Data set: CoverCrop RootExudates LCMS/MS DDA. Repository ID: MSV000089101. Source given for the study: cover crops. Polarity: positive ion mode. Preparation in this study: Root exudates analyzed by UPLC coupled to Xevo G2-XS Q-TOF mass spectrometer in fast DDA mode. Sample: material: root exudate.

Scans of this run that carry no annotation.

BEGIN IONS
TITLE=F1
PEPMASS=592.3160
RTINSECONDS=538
235.1262 27
265.1588 21
266.1393 18
314.2923 23
331.1866 23
359.1790 19
387.1841 123
387.2066 29
388.1852 36
391.2047 41
391.2224 33
403.3033 16
405.2220 16
419.2115 211
420.2068 22
423.2462 30
424.2431 27
442.8150 22
451.2328 366
451.2479 104
452.2391 128
455.2793 17
456.2731 18
466.2533 15
471.2351 13
483.2702 21
509.3159 28
512.2841 16
513.3141 19
515.2906 62
516.2758 16
551.3366 999
552.3391 356
553.3715 27
556.3182 37
562.3477 15
END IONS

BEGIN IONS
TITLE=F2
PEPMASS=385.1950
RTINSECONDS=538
93.0722 31
121.0704 27
121.1001 30
121.1059 29
129.0531 30
133.1052 44
135.1208 36
147.1178 39
149.1342 50
163.1486 43
164.1665 28
177.1668 46
189.1763 38
191.1446 36
192.1163 25
195.1092 38
205.1588 729
206.1626 166
206.1743 53
212.7863 36
215.1441 142
217.1020 23
219.0405 52
233.1543 999
234.1539 150
237.1886 58
241.0832 23
247.1821 28
261.1553 36
265.0570 23
265.1736 82
265.1848 80
293.1639 27
293.1729 32
344.2411 57
345.1707 43
END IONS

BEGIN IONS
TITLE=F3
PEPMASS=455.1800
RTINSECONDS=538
72.0484 234
112.1257 567
153.0145 999
167.0376 234
179.0613 167
182.0820 234
187.1091 192
190.1729 342
196.1165 175
201.1676 167
213.1174 167
243.1389 259
249.0768 367
249.1480 167
251.1442 175
253.1585 292
258.1241 334
262.1312 584
263.1289 200
281.1632 217
285.2418 242
286.1508 234
287.0986 417
299.2751 192
314.1731 175
326.2120 209
329.2867 184
331.1915 209
333.1212 367
361.2455 384
373.1141 217
374.1268 426
384.2023 317
392.3163 200
408.7495 192
414.2693 217
END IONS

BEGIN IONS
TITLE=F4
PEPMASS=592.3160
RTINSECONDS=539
190.1219 57
223.1075 52
239.0543 60
240.2855 85
327.1484 78
327.1603 64
343.1580 54
359.1977 78
360.1843 105
364.2197 69
379.2766 67
387.1703 174
387.1815 387
387.2051 64
391.2122 165
398.8547 70
407.1935 90
419.2049 714
419.2208 173
420.2090 193
422.2064 54
423.2411 75
424.2511 108
429.2505 57
451.2322 999
452.2352 232
456.2991 49
481.4166 49
483.2691 53
507.8343 73
515.2936 67
551.3329 870
551.3492 358
552.3339 349
564.2794 51
592.3154 101
END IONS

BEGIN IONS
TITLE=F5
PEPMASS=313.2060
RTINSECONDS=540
67.0584 378
83.0807 378
105.0749 433
109.0954 360
111.0760 369
111.0807 911
117.9608 343
121.0946 396
129.1029 343
145.0271 360
145.1022 523
146.1001 360
147.1147 505
151.0684 613
160.0533 595
161.0501 360
172.0392 469
172.0672 360
174.1272 415
176.1045 360
183.0795 343
187.1051 523
197.1326 433
199.1131 451
213.0954 523
214.0791 595
227.0963 469
254.2259 505
255.1898 523
267.0309 757
268.2994 360
272.2008 999
275.1182 469
285.2444 703
295.1806 883
299.1351 505
END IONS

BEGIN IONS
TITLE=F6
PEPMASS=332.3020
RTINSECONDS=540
58.0659 10
91.0541 788
92.0580 51
240.2690 999
241.2740 107
END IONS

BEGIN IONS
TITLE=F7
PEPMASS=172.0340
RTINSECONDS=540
71.9323 64
88.0200 50
91.0523 64
91.0616 89
92.0608 78
94.0420 64
111.0167 67
111.0256 178
115.0569 164
116.0558 92
117.0637 61
117.0736 53
127.0468 56
128.0593 167
128.0708 270
129.0645 217
129.0726 999
130.0656 50
131.0844 63
131.0890 156
132.0408 50
133.0167 53
133.0977 50
145.0678 58
154.0628 153
156.0865 61
157.0607 117
170.0947 67
END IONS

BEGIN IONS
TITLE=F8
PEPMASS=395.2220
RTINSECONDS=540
55.0510 481
60.0125 518
122.0559 500
123.0862 425
149.0198 555
149.0619 407
153.0620 592
161.1334 462
163.1243 462
165.0932 389
168.0777 555
177.1421 684
187.0786 370
196.2059 444
196.9793 444
199.1522 425
209.1417 370
215.1523 462
215.1748 425
224.2091 703
239.1367 462
254.1172 592
273.1781 999
296.2646 352
306.2000 352
314.1939 758
319.2437 407
345.1761 370
349.3181 389
353.2481 407
355.1467 962
355.2364 648
377.1838 444
377.1985 425
377.2395 740
395.2183 352
END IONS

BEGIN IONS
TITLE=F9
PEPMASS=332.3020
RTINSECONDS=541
58.0655 24
91.0547 799
92.0559 13
92.0643 17
240.2687 999
241.2744 133
END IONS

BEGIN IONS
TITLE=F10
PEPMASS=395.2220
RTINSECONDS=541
71.0851 316
100.1113 386
109.1050 999
114.0866 333
125.0214 438
129.0959 333
133.0998 421
135.0828 351
145.1040 316
156.1369 438
164.9337 368
167.0853 351
171.0870 526
186.8862 666
195.1235 316
199.1457 351
201.0119 368
201.0747 403
203.0486 316
213.9849 316
223.1964 333
229.1592 701
240.1348 544
241.1468 333
256.9663 333
264.1371 368
286.1710 333
293.2356 316
313.2291 351
314.1836 386
325.1544 578
349.3206 316
350.1942 333
354.1750 877
377.2844 316
378.2326 719
END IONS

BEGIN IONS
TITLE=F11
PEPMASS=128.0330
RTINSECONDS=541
66.0335 19
76.0333 80
77.0399 53
78.0438 50
78.0506 94
102.0467 999
103.0504 64
103.0624 23
126.0496 279
END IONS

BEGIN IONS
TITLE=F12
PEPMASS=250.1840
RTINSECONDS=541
81.0699 164
84.0489 87
91.0490 131
93.0709 119
94.9609 141
95.0889 87
96.0802 106
107.0790 122
109.0712 106
110.9516 90
112.0809 109
119.0830 125
124.0813 92
136.1116 87
145.0929 90
146.1100 90
149.0999 83
149.1436 138
163.0937 115
163.1449 115
165.0761 77
168.9071 94
208.1117 324
208.1256 131
208.1753 77
209.1335 93
220.1156 281
220.1253 97
221.1176 999
221.1310 457
222.1236 364
222.1378 83
235.1354 747
235.1452 685
236.1387 135
248.1434 80
END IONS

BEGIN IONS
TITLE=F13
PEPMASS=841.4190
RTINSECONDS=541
235.0458 20
253.1068 18
327.1809 33
334.2063 18
357.1567 17
378.1441 15
482.0423 29
511.2883 28
514.2400 16
515.7864 15
531.2680 18
547.3713 15
564.2007 23
564.2778 18
567.8888 21
578.3367 17
621.5020 15
623.3347 17
680.2684 29
688.7689 21
692.1978 22
693.4800 25
716.4883 15
719.2439 17
721.6393 15
740.4205 15
745.4922 20
750.9696 15
768.0193 25
785.2380 19
795.5513 15
800.2055 15
801.3142 22
805.2986 24
811.8621 16
841.4172 999
END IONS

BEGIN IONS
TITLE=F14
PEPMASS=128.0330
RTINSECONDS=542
74.0217 18
76.0272 42
77.0362 33
78.0466 153
101.0349 56
101.0417 63
102.0459 999
103.0533 23
126.0431 107
126.0504 131
END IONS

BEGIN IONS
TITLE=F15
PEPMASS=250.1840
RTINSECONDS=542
84.0460 62
91.0527 74
93.0788 161
95.0902 127
95.9618 72
97.0773 72
98.9857 188
107.0820 88
107.0873 118
109.1004 176
112.0788 70
114.0746 70
121.1054 168
122.9527 70
124.1260 82
137.1133 79
140.9550 65
150.9215 97
152.1045 184
182.1570 102
187.0618 174
191.1420 67
207.1058 191
207.1154 133
208.1117 102
209.0917 72
220.1104 290
221.1143 337
221.1229 999
222.1301 167
232.2048 65
233.1036 65
233.1555 92
235.0011 82
235.1292 100
235.1432 496
END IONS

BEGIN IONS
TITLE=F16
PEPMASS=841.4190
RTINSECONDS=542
107.0884 45
116.0423 55
132.0740 33
288.1738 33
304.2357 43
337.2623 33
359.2096 40
439.2355 33
446.1597 35
479.0459 46
516.1147 35
520.1998 33
524.4361 33
531.1588 38
545.2268 38
564.1334 101
575.3400 33
583.8062 35
592.3060 33
599.6758 41
632.3669 41
642.3438 89
682.8306 141
696.0704 35
711.8375 40
728.3545 40
730.7283 71
737.9089 40
763.9704 50
783.3891 45
783.4293 56
789.3533 88
800.4484 43
833.9603 184
838.0712 40
841.4143 999
END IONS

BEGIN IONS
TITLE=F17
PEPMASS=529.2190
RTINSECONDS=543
98.0241 352
133.1037 422
145.1268 521
169.1598 338
171.0792 338
194.1493 436
205.1643 338
210.1080 310
221.1551 338
233.1602 408
263.2102 663
263.2179 510
317.2243 324
325.1364 844
339.2771 366
340.2119 366
349.1411 507
359.2546 310
361.2685 310
362.2892 577
365.0034 999
369.1561 352
370.1438 690
384.1730 492
387.1979 324
403.1951 310
403.2111 338
410.1461 295
424.2837 605
449.1062 633
452.3063 647
462.1342 464
475.3108 549
511.3115 394
512.3317 887
515.3016 380
END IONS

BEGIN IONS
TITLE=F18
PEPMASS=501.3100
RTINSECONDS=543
100.1117 24
143.0925 30
206.0458 999
207.0463 71
207.0580 23
223.0973 39
264.1959 20
275.2027 27
283.0748 23
296.2942 787
296.3071 245
297.3000 186
312.1413 20
341.3552 93
345.2034 36
361.1346 34
363.3255 84
363.3422 151
367.1621 20
379.1072 264
379.1232 65
379.1704 33
380.1169 49
380.1343 26
389.2473 34
405.2899 36
417.1999 22
419.0984 39
420.1826 28
432.7735 28
438.3357 31
461.2435 29
467.2382 26
473.0887 23
484.1519 38
494.2421 36
END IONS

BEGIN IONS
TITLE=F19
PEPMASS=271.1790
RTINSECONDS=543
67.0581 295
77.0471 209
81.0577 209
81.0692 843
83.0499 217
95.0845 226
95.0903 608
107.0875 704
109.1004 339
109.1073 326
123.1228 452
133.1091 321
137.1384 541
138.1399 339
151.1469 226
153.0656 252
159.0755 252
161.1062 209
171.0986 347
171.1119 999
172.0993 233
172.1079 575
173.1187 226
175.0774 287
180.0953 330
185.1076 637
187.0952 486
189.1355 217
197.1361 261
201.1134 634
202.1601 226
204.1447 374
213.1436 252
216.1286 339
228.1701 217
231.1377 417
END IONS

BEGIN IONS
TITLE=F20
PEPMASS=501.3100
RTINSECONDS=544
108.0821 39
161.1009 35
195.1265 39
206.0451 999
207.0503 55
210.9107 31
223.0896 56
225.1282 30
258.1439 33
261.1855 31
277.1430 34
288.2383 54
296.2589 56
296.2955 831
331.2265 35
341.3542 89
355.2285 39
361.1287 78
363.3251 68
363.3413 295
364.3351 149
379.1089 772
380.1017 65
383.1902 40
386.3074 36
397.2452 34
410.2471 40
419.0125 36
419.0964 47
420.8455 41
450.2919 33
460.3341 84
461.2413 46
479.3047 31
483.3525 33
496.9781 36
END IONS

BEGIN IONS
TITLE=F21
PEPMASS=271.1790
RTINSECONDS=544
69.0689 183
71.0843 157
77.0032 372
81.0710 888
91.0512 163
95.0852 810
97.1005 634
99.0826 301
109.1010 320
109.1065 523
115.0568 170
119.0807 163
119.0873 508
121.1022 209
123.1231 340
137.1291 248
143.0925 189
165.1635 203
170.0647 340
172.1058 999
172.1167 549
180.1871 281
187.0957 274
188.1118 313
197.1267 634
199.1366 281
200.1437 536
210.0994 157
213.1117 183
214.1191 157
216.1365 157
228.1350 196
243.1713 157
244.1822 594
253.1692 529
254.1261 222
END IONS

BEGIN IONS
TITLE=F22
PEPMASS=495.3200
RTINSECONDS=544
103.0563 99
125.0011 99
147.1146 95
184.0714 999
194.1550 90
197.0713 90
213.1078 86
241.2800 107
245.9528 103
266.2740 86
274.0153 103
276.0802 86
289.2176 156
290.0855 90
296.0880 333
306.1798 99
308.0858 107
317.1113 115
326.0564 148
331.1584 119
345.2614 95
355.2157 111
367.1635 477
372.1858 111
384.2612 103
395.3145 103
396.2102 111
413.1542 111
414.1217 111
425.3375 214
454.2576 103
454.2934 95
454.3139 136
455.2424 222
461.3810 193
477.2234 111
END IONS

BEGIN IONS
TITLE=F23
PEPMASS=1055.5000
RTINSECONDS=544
280.1634 21
367.1497 19
367.1644 24
403.2254 19
424.3572 18
530.3282 75
598.1631 22
649.2578 25
705.3011 21
711.3254 152
712.3219 34
713.3271 17
729.3160 23
730.2481 16
735.2918 17
737.8106 23
833.8575 23
842.9500 20
850.4500 17
971.8869 31
976.5187 21
984.4853 25
986.0367 18
1006.5329 23
1011.0517 27
1014.4263 26
1021.4921 27
1033.5663 22
1034.5258 19
1034.7124 17
1037.6333 22
1038.5815 19
1039.4493 21
1039.5461 22
1039.5813 18
1055.4858 999
END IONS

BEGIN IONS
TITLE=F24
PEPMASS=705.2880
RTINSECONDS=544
158.9241 209
206.1404 182
222.1752 218
251.1332 200
286.9633 209
325.2154 200
352.2294 218
367.1562 345
383.1345 191
391.1019 200
436.1761 227
437.7330 218
440.2907 236
445.1445 509
448.3011 999
478.2870 182
484.9915 191
521.8120 182
529.3353 209
538.1160 245
559.3290 209
561.0943 182
578.2498 191
593.2661 245
595.2234 218
628.6308 173
656.2443 191
669.4019 173
676.0202 263
676.3227 191
676.5862 218
683.9799 236
684.8066 182
688.3416 300
END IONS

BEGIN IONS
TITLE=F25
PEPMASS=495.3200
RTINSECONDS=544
86.1005 104
123.1150 73
127.0438 90
161.0961 97
162.1068 87
184.0703 999
184.0833 717
192.1106 94
196.1615 80
217.1651 285
240.1666 83
247.2048 125
262.1446 94
324.0998 115
326.2034 104
331.1809 163
333.1964 288
339.1743 83
339.2871 125
344.0780 83
355.1392 76
366.1047 94
390.9350 87
413.1269 83
414.1251 94
414.2410 111
415.1798 97
423.1810 80
437.2217 139
451.2950 76
455.2313 83
455.3102 76
460.3959 125
474.7918 83
477.2480 87
479.2645 135
END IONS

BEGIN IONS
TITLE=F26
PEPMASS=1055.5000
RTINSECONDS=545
241.0144 52
318.2061 69
339.1941 55
347.1582 63
367.1416 77
367.1678 66
431.3720 60
514.2000 52
545.2113 66
609.3684 95
619.1005 60
688.3596 72
710.3094 121
711.3186 564
729.5341 72
733.3217 52
733.4395 75
747.3047 69
793.9210 72
807.0883 75
817.2593 55
824.3459 55
828.6379 98
829.4292 72
856.3602 112
864.5984 103
885.9017 55
897.7205 77
907.5090 69
922.4318 60
1007.5900 106
1033.5150 55
1034.3840 63
1039.0875 83
1049.7314 63
1055.4894 999
END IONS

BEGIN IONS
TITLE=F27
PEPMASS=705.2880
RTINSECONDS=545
135.0717 33
237.1475 31
261.1702 30
288.1254 31
317.1502 36
333.1926 83
351.0573 33
367.1405 39
367.1544 87
368.9242 30
383.1313 53
384.2083 31
388.9415 30
389.1218 45
395.6827 36
419.2680 37
437.2260 30
439.2296 37
439.2662 39
474.3119 53
490.1983 40
516.6314 30
532.4169 31
537.1130 73
562.2458 33
583.9316 34
592.5410 31
604.7770 34
608.1909 36
622.3613 157
627.2179 163
665.3842 67
673.6926 37
691.9847 34
697.4089 65
705.2910 999
END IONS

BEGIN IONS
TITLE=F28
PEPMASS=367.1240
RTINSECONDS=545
83.0939 150
91.0567 122
93.0717 108
112.0869 159
121.0681 103
124.0741 112
124.9935 103
135.0807 126
150.1314 150
151.0712 94
156.0923 103
158.1449 169
185.1004 131
193.1300 173
197.0977 98
198.9668 999
199.1096 98
201.0941 112
203.1772 164
207.0721 141
209.1589 98
225.1236 169
226.8724 108
236.0649 98
240.0698 98
240.1290 98
244.0236 117
253.1164 122
263.1359 150
275.2506 239
279.2121 108
321.2690 141
327.0806 534
327.1572 112
327.1905 187
336.2000 126
END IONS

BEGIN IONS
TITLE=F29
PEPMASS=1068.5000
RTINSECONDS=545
155.0730 87
241.1074 91
241.1189 22
242.1118 35
259.1180 93
327.1378 73
327.1516 115
328.1464 22
345.1542 238
363.1612 33
413.1741 62
414.1863 37
431.1937 248
432.2031 28
449.1975 89
499.2197 52
517.2302 161
518.2296 25
535.2434 49
536.2429 38
585.2557 41
586.2695 23
603.2446 41
603.2711 149
604.2842 55
689.2982 197
690.3051 29
708.3010 29
775.3232 26
775.3572 33
861.3810 70
879.3965 35
965.4318 65
966.4413 32
1059.8497 20
1068.4866 999
END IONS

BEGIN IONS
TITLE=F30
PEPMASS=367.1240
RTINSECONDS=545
84.0527 151
122.0774 118
125.0169 274
131.0800 252
132.0387 134
136.0781 106
140.0818 118
145.0990 106
151.0653 157
152.1193 123
153.0965 157
158.9969 140
159.0471 118
193.1239 168
198.9614 390
198.9699 999
207.1076 246
211.0308 134
228.0537 123
237.1515 123
240.2738 129
241.9756 118
252.1981 375
261.2151 252
266.8312 134
284.1660 118
286.2264 129
293.1924 118
308.1673 146
319.1220 118
321.0749 112
326.2062 140
327.0708 213
327.1529 421
327.1988 118
351.2844 112
END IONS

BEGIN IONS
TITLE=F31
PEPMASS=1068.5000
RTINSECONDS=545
155.0681 132
155.0755 81
241.1002 76
241.1104 87
259.1173 92
327.1358 45
327.1465 101
345.1514 180
345.1724 36
346.1619 29
413.1838 93
414.2038 30
431.1902 174
432.1983 62
449.2018 69
449.2184 85
499.2152 40
517.2272 127
518.2366 45
535.2370 53
535.2582 38
536.2488 27
585.2447 74
603.2716 207
604.2883 32
672.3186 27
689.3004 63
689.3267 79
690.3045 25
707.3073 27
775.3516 67
879.3876 42
1051.4512 28
1051.4817 28
1052.4797 41
1068.4867 999
END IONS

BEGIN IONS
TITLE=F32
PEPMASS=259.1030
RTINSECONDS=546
91.0591 104
105.0381 65
105.0744 81
118.9224 63
127.0547 81
128.0577 239
129.0632 86
129.0715 326
129.0779 98
131.0926 72
136.9281 76
142.0782 195
142.0848 142
143.0799 224
143.0867 727
143.0949 171
144.0805 65
144.1037 60
145.0985 62
157.1010 999
158.0862 62
158.1206 107
167.0795 67
167.0864 62
171.0838 122
171.1193 345
172.0843 72
180.0917 102
181.0952 122
185.0985 63
186.1184 67
199.1246 90
229.1032 104
244.1077 104
245.1201 170
245.1304 104
END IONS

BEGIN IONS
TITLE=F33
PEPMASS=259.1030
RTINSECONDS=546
77.0422 58
91.0528 123
91.0611 166
105.0707 73
109.1041 93
115.0554 71
128.0618 202
129.0711 461
131.0831 142
136.0760 71
142.0744 80
142.0840 167
143.0845 936
145.1023 92
148.0790 92
155.0895 78
156.0926 202
157.1030 999
158.1025 146
161.0593 77
165.0739 135
166.0814 62
167.0863 80
170.0792 108
171.0813 84
171.1172 480
172.1247 190
173.1319 99
181.1052 155
185.0955 82
199.1113 306
199.1512 78
204.0758 93
230.0954 69
244.1106 67
245.1247 168
END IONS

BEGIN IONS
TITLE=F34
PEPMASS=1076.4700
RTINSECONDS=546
173.0578 60
211.0676 86
288.0515 76
441.1986 52
534.2429 73
540.2130 50
622.0371 86
646.2517 52
687.9630 47
701.4265 91
732.4717 115
733.2296 52
765.3222 47
770.5684 52
774.7903 84
791.1274 86
831.2371 52
847.9536 47
849.9528 47
851.4094 86
860.9670 105
868.3295 50
871.1633 47
871.2258 50
948.1168 86
952.0438 47
962.8220 52
1015.5989 63
1018.4027 50
1020.5281 52
1032.0780 52
1036.9354 55
1041.4556 50
1049.7629 233
1067.8455 76
1076.4763 999
END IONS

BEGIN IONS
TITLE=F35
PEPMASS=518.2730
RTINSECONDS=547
147.0706 102
169.1054 123
235.1691 91
243.1511 151
253.1201 88
253.1887 93
259.0508 96
265.1540 129
275.1619 93
275.2069 129
301.1930 112
303.1544 305
304.1610 104
317.1747 683
331.1515 228
331.1717 162
347.1690 162
349.1888 183
349.2012 368
349.2169 200
355.1277 99
359.1868 165
363.1728 144
363.1857 111
364.1789 85
377.2019 999
378.2048 368
381.2244 115
381.2341 283
389.2249 104
409.2315 228
422.2377 85
441.2440 104
475.3534 88
477.2966 129
486.3176 140
END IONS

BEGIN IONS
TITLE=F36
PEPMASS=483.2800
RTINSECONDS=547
69.0690 78
127.1611 91
144.9986 122
165.0566 110
165.0897 88
192.9554 132
203.0477 151
229.1344 97
231.1456 97
233.2424 603
249.1944 113
289.1698 91
293.0755 154
293.1958 126
306.1593 82
331.2383 85
346.1369 78
357.1447 176
359.1505 129
361.1427 999
379.0944 88
384.1481 72
402.1613 75
415.2156 104
437.0990 101
437.3155 377
442.2366 141
443.0283 78
443.2922 82
444.2194 75
447.0159 72
447.8187 104
448.3605 69
459.7757 75
465.2642 69
466.3418 72
END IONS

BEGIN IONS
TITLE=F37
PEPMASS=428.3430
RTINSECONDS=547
71.0855 55
83.0857 53
100.1096 48
111.0432 60
128.0640 57
157.1032 53
159.0932 83
162.0179 48
167.0730 71
189.1234 64
197.1210 64
213.0074 53
215.1417 87
222.1134 124
227.1120 69
247.1037 83
251.1420 94
254.2468 60
271.7000 60
274.1670 76
281.0862 51
296.2199 67
307.6793 48
309.2776 999
309.3025 269
310.2801 129
319.0758 60
346.1733 55
360.1971 51
368.2472 51
383.1452 53
383.2495 55
385.2739 129
387.2395 78
389.2710 71
410.3252 53
END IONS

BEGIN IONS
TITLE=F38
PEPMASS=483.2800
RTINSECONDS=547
128.1469 59
131.0802 59
161.0812 52
195.1093 46
203.1156 76
214.0705 63
225.1702 96
225.2188 59
231.1054 74
266.1777 74
271.1566 52
273.2419 67
278.1990 63
284.1873 61
309.1526 119
312.1779 61
321.1286 74
325.0954 67
339.2969 63
353.2612 63
361.1390 999
362.2169 198
365.7673 59
367.1363 50
374.2375 154
379.1433 56
385.2639 59
386.3221 52
387.1380 59
401.2474 59
437.2316 72
440.2867 52
442.2910 65
443.2350 80
452.2452 143
456.2793 100
END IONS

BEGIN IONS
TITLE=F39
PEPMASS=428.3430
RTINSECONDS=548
83.0529 92
100.9697 74
121.0687 222
123.1180 124
130.0797 65
135.1140 62
151.0784 62
176.0963 56
187.1394 190
189.0489 62
202.0857 56
207.0279 74
209.1219 59
219.1383 65
225.0395 68
234.1037 169
236.2054 68
275.1064 92
291.1698 59
301.1960 71
303.3156 65
305.9012 118
309.2812 999
310.2821 339
310.2963 110
327.1032 59
340.2424 56
342.1809 154
346.7799 56
371.1632 113
378.2184 59
389.1164 68
393.1672 59
393.2606 83
411.2569 163
415.1104 59
END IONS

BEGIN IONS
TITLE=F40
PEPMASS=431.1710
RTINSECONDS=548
100.1093 56
171.0601 177
189.0167 108
193.0757 58
203.1059 150
217.0108 90
217.0212 58
228.1117 166
229.0561 76
245.1186 58
249.1698 105
255.0675 65
257.0844 256
259.0702 222
281.1935 106
287.7397 83
288.1785 60
301.1411 195
301.1551 81
302.1394 81
319.0805 999
320.0860 159
320.0960 58
337.1967 65
348.1419 87
349.0647 85
355.1407 83
365.1472 58
369.2056 177
371.1902 58
371.2897 60
373.2136 94
390.2216 146
404.1902 58
413.2638 94
414.2381 63
END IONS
